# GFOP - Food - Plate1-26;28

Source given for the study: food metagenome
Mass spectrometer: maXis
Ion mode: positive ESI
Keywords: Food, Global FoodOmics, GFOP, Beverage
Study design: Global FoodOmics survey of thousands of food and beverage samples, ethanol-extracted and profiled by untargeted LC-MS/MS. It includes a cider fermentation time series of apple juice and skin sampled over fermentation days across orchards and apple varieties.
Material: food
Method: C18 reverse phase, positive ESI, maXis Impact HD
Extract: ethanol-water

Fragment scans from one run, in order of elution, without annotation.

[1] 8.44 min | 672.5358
133.0871 [100]
459.2886 [46]
177.1143 [41]
89.0599 [40]
221.1434 [16]
460.2881 [11]
672.5329 [11]
415.2608 [7]
134.0829 [7]
184.0738 [7]

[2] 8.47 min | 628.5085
133.0876 [100]
415.2602 [69]
177.1130 [68]
89.0614 [55]
221.1379 [23]
628.5037 [19]
625.0404 [16]
183.1761 [14]
416.2608 [13]
133.0592 [13]
411.3430 [12]
178.1149 [10]
353.2680 [10]

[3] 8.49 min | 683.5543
353.2715 [100]
354.2757 [17]
495.4124 [12]
496.4159 [4]
355.2766 [4]
184.0777 [3]
497.4144 [3]
109.1008 [3]
242.1359 [2]
627.3765 [2]

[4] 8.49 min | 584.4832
133.0875 [100]
371.2319 [65]
177.1134 [50]
89.0608 [36]
221.1431 [10]
327.2078 [10]

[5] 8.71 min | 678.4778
184.0752 [100]
678.4789 [11]
185.0796 [5]

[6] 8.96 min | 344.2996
344.2992 [100]
148.0769 [87]
130.0660 [56]
103.0583 [10]
131.0674 [8]
105.0340 [8]
149.0811 [6]
115.0557 [5]
144.0780 [4]

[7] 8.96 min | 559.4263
559.4249 [100]
395.2839 [5]
301.0653 [5]

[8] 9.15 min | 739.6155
381.3034 [100]
306.2837 [30]
382.3036 [28]
184.0741 [19]
599.5126 [11]
307.2846 [8]
337.2749 [7]
600.5195 [6]
597.4910 [4]
383.3093 [3]
337.1057 [3]
365.1117 [3]

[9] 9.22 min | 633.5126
184.0751 [100]
633.5137 [59]
411.3532 [14]
433.3320 [8]
439.3921 [6]
185.0782 [6]
383.3195 [5]
144.0656 [5]
461.3676 [4]

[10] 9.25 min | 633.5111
184.0752 [100]
633.5155 [66]
411.3497 [13]
439.3839 [6]
447.3155 [6]
433.3386 [6]
185.0764 [5]
86.0982 [4]
461.3738 [4]
405.3065 [3]
383.3211 [3]
109.1012 [3]

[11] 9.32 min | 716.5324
575.5110 [100]
576.5153 [46]
577.5193 [10]
264.2693 [7]
306.2832 [6]
204.0883 [6]
337.2806 [6]
239.2399 [6]
184.0756 [5]
599.5069 [5]
263.2391 [5]
186.0787 [5]
144.0667 [4]
109.1035 [4]
138.0546 [4]
520.5140 [4]
123.1177 [3]
126.0572 [3]
621.4951 [3]
282.2819 [3]
95.0860 [3]
575.4215 [2]
521.5251 [2]
600.5171 [2]
265.2729 [2]
313.2731 [2]

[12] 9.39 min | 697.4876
599.5090 [100]
184.0757 [99]
600.5124 [35]
263.2364 [17]
601.5230 [16]
185.0789 [10]
337.2722 [10]
155.0098 [8]
338.2866 [8]
695.5002 [6]
694.5022 [6]
585.4276 [5]
264.2490 [5]
113.0974 [5]
